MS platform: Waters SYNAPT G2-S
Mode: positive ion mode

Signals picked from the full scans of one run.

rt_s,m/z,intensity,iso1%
680,110.072,9.8e2,-
680,166.098,9.0e2,-
680,187.095,7.1e2,-
680,135.004,5.9e2,-
680,150.977,4.8e2,-
680,163.086,3.4e2,-
680,536.163,3.3e2,-
680,124.923,3.2e2,-
680,712.230,3.2e2,-
683,125.083,3.0e3,12
683,817.655,5.4e2,-
683,761.573,5.3e2,-
683,802.796,5.0e2,-
683,270.978,4.9e2,-
683,682.795,4.2e2,-
683,677.437,3.3e2,-
683,172.112,2.7e2,-
688,106.951,1.7e3,-
688,136.022,7.5e2,-
688,733.537,6.1e2,-
688,245.134,4.2e2,-
688,154.098,3.9e2,-
688,705.502,3.7e2,-
688,717.559,3.1e2,-
688,150.092,2.9e2,-
688,286.310,2.8e2,-
688,208.145,2.7e2,-
688,320.862,2.4e2,-
691,637.967,1.2e3,-
691,355.069,9.0e2,-
691,640.943,6.4e2,-
691,420.885,5.8e2,-
691,747.552,5.5e2,-
691,201.110,5.4e2,-
691,748.559,4.7e2,-
691,135.092,4.4e2,-
691,702.863,3.1e2,-
691,169.135,3.0e2,-
691,231.097,2.0e2,-
695,317.121,2.0e3,-
695,377.120,6.1e2,-
695,410.849,5.0e2,-
695,189.052,4.7e2,-
695,229.106,4.4e2,-
695,178.160,4.1e2,-
695,303.104,3.8e2,-
695,273.131,3.3e2,-
700,485.302,1.1e3,-
700,261.131,1.0e3,-
700,817.665,9.7e2,78
700,144.081,7.2e2,-
700,189.115,5.9e2,-
700,218.920,4.7e2,-
700,640.819,4.7e2,-
700,370.869,4.6e2,-
700,259.152,4.0e2,-
700,264.846,3.0e2,-
700,120.081,3.0e2,-
700,208.134,2.4e2,-
700,327.229,2.0e2,-
703,469.329,7.7e2,-
703,290.075,5.4e2,-
703,260.898,3.9e2,-
703,167.118,3.6e2,-
703,153.114,3.5e2,-
703,203.129,3.5e2,-
703,235.130,3.1e2,-
703,536.166,2.8e2,-
703,127.088,2.7e2,-
703,520.819,2.4e2,-
708,290.072,5.1e2,-
708,356.192,5.0e2,-
708,285.131,4.5e2,-
708,336.127,2.9e2,-
708,164.082,2.6e2,-
711,122.097,1.9e3,-
711,367.151,8.0e2,-
711,666.984,5.6e2,-
711,294.938,5.4e2,-
711,566.884,4.7e2,-
711,244.924,4.4e2,-
711,165.048,4.2e2,-
711,421.148,4.0e2,-
711,286.951,3.9e2,-
711,343.172,3.7e2,-
711,163.124,2.9e2,-
711,188.119,2.9e2,-
711,331.221,2.9e2,-
711,832.680,2.8e2,-
711,102.129,2.7e2,-
711,691.496,2.6e2,-
711,808.742,2.6e2,-
711,327.382,2.0e2,-
716,326.886,6.9e2,-
716,150.128,5.6e2,-
716,664.508,3.6e2,-
716,708.807,3.5e2,-
716,350.266,3.5e2,-
716,750.784,3.4e2,-
716,386.842,3.2e2,-
